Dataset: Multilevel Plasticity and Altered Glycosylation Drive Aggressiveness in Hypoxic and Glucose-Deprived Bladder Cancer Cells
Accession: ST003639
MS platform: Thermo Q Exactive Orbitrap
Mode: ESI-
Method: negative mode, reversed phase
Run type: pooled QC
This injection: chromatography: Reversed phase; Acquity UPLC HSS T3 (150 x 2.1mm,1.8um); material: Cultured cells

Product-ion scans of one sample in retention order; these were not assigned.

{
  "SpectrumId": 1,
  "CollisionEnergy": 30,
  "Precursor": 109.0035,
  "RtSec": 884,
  "productMz": [81.992,98.114,99.925,109.003],
  "abundance": [1000,433,589,900]
}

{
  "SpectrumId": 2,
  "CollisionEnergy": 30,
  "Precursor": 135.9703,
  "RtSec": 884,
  "productMz": [65.013,66.008,93.020,109.941,135.970],
  "abundance": [51,59,48,1000,179]
}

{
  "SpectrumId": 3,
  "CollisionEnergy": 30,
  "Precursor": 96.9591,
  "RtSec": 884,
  "productMz": [79.066,79.956,96.959],
  "abundance": [7,43,1000]
}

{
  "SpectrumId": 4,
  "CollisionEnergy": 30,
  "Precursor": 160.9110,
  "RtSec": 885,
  "productMz": [66.009,90.009,115.920,116.920,116.928,117.918,118.015,123.901,125.899,134.046,160.911],
  "abundance": [216,118,735,134,95,136,360,94,221,68,1000]
}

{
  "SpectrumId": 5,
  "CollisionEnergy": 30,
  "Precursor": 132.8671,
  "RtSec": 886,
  "productMz": [68.995,90.008,105.020,106.004,106.040,112.985,115.002,115.920,132.867],
  "abundance": [629,32,31,49,29,177,38,461,1000]
}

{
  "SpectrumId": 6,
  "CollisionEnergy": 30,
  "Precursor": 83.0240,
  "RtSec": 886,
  "productMz": [66.958,75.704,83.024],
  "abundance": [22,24,1000]
}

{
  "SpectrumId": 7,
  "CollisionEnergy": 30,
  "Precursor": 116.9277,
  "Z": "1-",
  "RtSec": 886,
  "productMz": [66.009,90.009,99.925,100.925,116.928],
  "abundance": [137,27,271,27,1000]
}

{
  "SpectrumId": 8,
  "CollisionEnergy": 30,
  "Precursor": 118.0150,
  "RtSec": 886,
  "productMz": [66.009,100.925,118.015],
  "abundance": [1000,87,759]
}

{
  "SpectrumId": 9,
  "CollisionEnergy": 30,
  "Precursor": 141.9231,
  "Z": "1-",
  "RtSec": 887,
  "productMz": [99.925,100.925,109.933,141.923],
  "abundance": [1000,69,109,71]
}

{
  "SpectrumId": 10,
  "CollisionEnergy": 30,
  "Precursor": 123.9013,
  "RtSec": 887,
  "productMz": [65.997,79.956,94.980,96.019,96.959,106.979,123.901],
  "abundance": [38,24,51,153,57,27,1000]
}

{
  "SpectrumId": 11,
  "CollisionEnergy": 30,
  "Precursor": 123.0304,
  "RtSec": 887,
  "productMz": [75.950,79.956,91.978,96.019,111.143],
  "abundance": [52,82,68,1000,55]
}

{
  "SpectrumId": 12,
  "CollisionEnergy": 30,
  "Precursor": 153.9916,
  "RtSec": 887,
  "productMz": [66.009,85.003,87.999,96.959,103.994,127.025,153.992],
  "abundance": [162,742,912,44,73,1000,737]
}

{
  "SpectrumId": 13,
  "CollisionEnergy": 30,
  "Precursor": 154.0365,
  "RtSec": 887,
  "productMz": [66.009,68.994,85.003,87.999,96.959,102.030,103.994,127.025,154.037],
  "abundance": [69,75,773,918,95,77,64,1000,112]
}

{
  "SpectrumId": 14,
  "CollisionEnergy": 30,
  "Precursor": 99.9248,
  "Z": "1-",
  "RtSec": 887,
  "productMz": [50.097,60.118,99.925],
  "abundance": [12,15,1000]
}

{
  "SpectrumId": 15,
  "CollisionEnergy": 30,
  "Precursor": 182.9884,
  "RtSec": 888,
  "productMz": [68.995,112.985],
  "abundance": [595,1000]
}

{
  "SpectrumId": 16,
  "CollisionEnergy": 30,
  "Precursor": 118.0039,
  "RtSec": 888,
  "productMz": [66.009,100.925,118.004],
  "abundance": [1000,62,156]
}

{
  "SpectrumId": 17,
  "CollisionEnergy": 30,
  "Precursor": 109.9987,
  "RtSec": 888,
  "productMz": [66.009,99.925,109.999],
  "abundance": [38,37,1000]
}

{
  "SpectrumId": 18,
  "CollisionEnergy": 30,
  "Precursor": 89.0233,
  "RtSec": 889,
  "productMz": [50.079,50.431,58.252,60.775,74.509,76.597,89.023],
  "abundance": [38,35,65,44,50,54,1000]
}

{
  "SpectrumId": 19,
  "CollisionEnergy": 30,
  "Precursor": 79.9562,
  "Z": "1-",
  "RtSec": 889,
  "productMz": [79.956],
  "abundance": [1000]
}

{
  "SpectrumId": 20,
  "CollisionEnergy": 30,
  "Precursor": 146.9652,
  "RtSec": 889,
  "productMz": [57.974,61.987],
  "abundance": [86,1000]
}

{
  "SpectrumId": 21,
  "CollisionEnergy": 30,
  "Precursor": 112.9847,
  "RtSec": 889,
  "productMz": [68.995],
  "abundance": [1000]
}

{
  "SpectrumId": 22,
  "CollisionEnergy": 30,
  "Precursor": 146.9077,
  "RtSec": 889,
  "productMz": [57.974,61.987,146.908],
  "abundance": [86,1000,52]
}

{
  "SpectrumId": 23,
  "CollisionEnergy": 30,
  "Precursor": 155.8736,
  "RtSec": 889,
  "productMz": [57.974,77.005,80.964,85.003,93.001,108.990,113.926,155.874],
  "abundance": [1000,183,233,256,40,111,122,786]
}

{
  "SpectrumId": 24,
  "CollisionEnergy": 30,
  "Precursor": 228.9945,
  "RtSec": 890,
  "productMz": [112.985,165.129,165.141,182.987],
  "abundance": [1000,219,298,198]
}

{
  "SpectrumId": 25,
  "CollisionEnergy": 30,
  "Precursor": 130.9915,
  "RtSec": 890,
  "productMz": [61.987],
  "abundance": [1000]
}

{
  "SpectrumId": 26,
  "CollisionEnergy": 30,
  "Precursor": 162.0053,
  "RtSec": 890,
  "productMz": [61.987,66.009,115.920,116.920,118.015],
  "abundance": [191,560,1000,73,784]
}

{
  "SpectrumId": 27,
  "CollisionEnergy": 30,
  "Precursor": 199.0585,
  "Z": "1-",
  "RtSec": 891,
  "productMz": [61.987],
  "abundance": [1000]
}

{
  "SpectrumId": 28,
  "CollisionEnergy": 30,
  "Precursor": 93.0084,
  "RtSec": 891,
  "productMz": [65.013,65.997,93.008],
  "abundance": [221,1000,489]
}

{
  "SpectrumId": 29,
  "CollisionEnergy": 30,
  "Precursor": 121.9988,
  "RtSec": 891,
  "productMz": [53.546,55.115,61.987,74.029,88.302,91.178,96.019,100.148],
  "abundance": [109,110,622,104,137,128,1000,111]
}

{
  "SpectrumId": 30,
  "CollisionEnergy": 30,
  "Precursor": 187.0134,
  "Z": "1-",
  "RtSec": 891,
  "productMz": [50.002,51.122,57.489,60.561,77.071,87.359,90.573,91.419,105.650,136.323,153.292,165.142],
  "abundance": [675,489,551,591,672,691,656,658,680,707,722,1000]
}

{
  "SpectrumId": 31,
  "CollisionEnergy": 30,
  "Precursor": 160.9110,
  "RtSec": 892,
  "productMz": [66.009,90.009,115.920,116.920,116.928,117.918,118.015,123.901,125.899,134.046,160.911],
  "abundance": [243,86,564,68,70,135,372,99,215,33,1000]
}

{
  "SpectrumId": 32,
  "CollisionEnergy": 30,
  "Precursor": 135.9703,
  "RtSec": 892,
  "productMz": [65.013,66.008,87.999,93.020,109.051,109.941,135.970],
  "abundance": [78,75,52,64,51,1000,227]
}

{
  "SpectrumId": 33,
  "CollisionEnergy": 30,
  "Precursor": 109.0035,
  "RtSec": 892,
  "productMz": [50.010,61.947,64.882,66.008,70.078,73.960,81.992,109.004],
  "abundance": [352,386,393,617,388,341,1000,851]
}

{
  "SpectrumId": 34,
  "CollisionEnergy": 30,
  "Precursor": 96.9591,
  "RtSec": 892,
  "productMz": [79.956,92.630,96.959],
  "abundance": [39,59,1000]
}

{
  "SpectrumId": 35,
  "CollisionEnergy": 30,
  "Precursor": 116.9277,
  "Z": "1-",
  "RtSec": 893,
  "productMz": [66.009,90.009,99.925,100.925,116.928],
  "abundance": [177,24,252,29,1000]
}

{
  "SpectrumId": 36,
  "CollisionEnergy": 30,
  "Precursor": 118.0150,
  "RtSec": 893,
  "productMz": [66.009,100.925,118.015],
  "abundance": [1000,71,754]
}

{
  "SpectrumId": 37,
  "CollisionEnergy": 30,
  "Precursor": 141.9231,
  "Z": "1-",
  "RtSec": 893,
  "productMz": [99.925,100.925,109.933,141.923],
  "abundance": [1000,59,98,67]
}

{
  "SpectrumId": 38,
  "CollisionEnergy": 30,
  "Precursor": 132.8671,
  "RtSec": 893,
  "productMz": [65.997,68.995,90.009,106.004,112.985,115.003,115.920,132.867],
  "abundance": [30,643,47,35,236,36,485,1000]
}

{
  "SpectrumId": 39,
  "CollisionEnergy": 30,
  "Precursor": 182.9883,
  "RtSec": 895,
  "productMz": [68.995,112.985],
  "abundance": [583,1000]
}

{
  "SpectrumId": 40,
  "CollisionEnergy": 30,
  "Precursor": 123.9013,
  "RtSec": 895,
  "productMz": [55.911,65.997,79.956,94.980,96.019,96.959,123.901],
  "abundance": [20,45,20,34,128,118,1000]
}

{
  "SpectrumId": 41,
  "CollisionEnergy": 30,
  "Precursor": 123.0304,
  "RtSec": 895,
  "productMz": [61.971,64.005,65.997,79.956,92.112,94.980,96.019,96.050],
  "abundance": [61,73,114,81,66,83,1000,61]
}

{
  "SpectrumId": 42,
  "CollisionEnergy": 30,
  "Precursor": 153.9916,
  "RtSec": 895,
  "productMz": [66.008,81.885,85.003,87.999,96.959,102.030,127.025,153.992],
  "abundance": [174,41,808,990,89,45,1000,782]
}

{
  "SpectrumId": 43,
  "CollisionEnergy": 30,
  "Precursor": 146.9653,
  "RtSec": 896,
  "productMz": [57.974,61.987],
  "abundance": [94,1000]
}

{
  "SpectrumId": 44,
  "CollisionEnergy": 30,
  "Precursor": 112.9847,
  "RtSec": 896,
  "productMz": [68.995],
  "abundance": [1000]
}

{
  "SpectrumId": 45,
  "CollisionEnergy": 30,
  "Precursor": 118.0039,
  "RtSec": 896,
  "productMz": [66.009,100.925,118.004],
  "abundance": [1000,72,166]
}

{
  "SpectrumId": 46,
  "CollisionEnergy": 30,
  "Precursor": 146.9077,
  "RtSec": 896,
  "productMz": [57.974,61.987,146.908],
  "abundance": [82,1000,54]
}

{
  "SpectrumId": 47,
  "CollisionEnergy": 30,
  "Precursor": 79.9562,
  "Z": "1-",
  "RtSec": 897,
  "productMz": [79.956],
  "abundance": [1000]
}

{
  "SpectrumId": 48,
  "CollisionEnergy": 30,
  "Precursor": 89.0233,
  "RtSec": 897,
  "productMz": [67.310,75.201,76.454,89.023],
  "abundance": [48,40,50,1000]
}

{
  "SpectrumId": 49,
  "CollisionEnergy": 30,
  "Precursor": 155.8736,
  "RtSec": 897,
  "productMz": [57.974,66.009,77.006,80.964,85.003,93.001,96.959,108.990,113.926,155.874],
  "abundance": [1000,43,98,282,389,43,46,64,124,921]
}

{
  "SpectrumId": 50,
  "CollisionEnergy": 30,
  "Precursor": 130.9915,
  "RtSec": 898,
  "productMz": [61.987],
  "abundance": [1000]
}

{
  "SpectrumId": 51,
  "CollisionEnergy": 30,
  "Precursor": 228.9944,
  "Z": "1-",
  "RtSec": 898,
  "productMz": [61.987,68.995,110.896,112.985,165.098,165.122,165.155,170.948,182.987],
  "abundance": [220,231,210,1000,206,205,269,208,224]
}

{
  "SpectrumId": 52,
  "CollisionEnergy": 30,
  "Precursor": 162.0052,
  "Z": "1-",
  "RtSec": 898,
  "productMz": [61.987,66.009,115.920,116.920,118.015,125.899],
  "abundance": [179,537,1000,81,842,80]
}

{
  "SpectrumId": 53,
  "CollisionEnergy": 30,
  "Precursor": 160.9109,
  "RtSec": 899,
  "productMz": [66.009,90.009,115.920,116.920,116.928,117.918,118.015,123.901,125.899,134.046,160.911],
  "abundance": [193,85,545,91,66,100,293,80,188,31,1000]
}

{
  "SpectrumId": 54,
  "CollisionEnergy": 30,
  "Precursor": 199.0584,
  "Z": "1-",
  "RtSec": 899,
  "productMz": [61.987,165.147],
  "abundance": [1000,47]
}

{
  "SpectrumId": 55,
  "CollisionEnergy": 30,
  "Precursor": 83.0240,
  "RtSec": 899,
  "productMz": [60.080,62.933,66.958,83.024],
  "abundance": [23,21,22,1000]
}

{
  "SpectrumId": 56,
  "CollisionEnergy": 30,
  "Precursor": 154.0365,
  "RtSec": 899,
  "productMz": [66.008,84.075,85.003,87.999,96.959,103.994,112.936,127.025],
  "abundance": [102,49,758,892,85,52,49,1000]
}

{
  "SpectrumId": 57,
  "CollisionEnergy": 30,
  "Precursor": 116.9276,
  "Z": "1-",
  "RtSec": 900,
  "productMz": [66.009,90.009,99.925,100.925,116.928],
  "abundance": [149,36,241,35,1000]
}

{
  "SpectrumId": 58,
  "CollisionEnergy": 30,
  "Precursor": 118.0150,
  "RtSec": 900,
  "productMz": [66.009,100.925,118.015],
  "abundance": [1000,81,757]
}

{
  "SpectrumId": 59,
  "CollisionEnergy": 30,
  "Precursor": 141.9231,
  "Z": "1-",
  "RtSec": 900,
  "productMz": [99.925,100.925,109.933,141.923],
  "abundance": [1000,65,99,77]
}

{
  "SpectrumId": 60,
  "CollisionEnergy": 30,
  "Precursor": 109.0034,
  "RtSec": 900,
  "productMz": [63.932,66.008,81.992,109.004],
  "abundance": [219,263,1000,449]
}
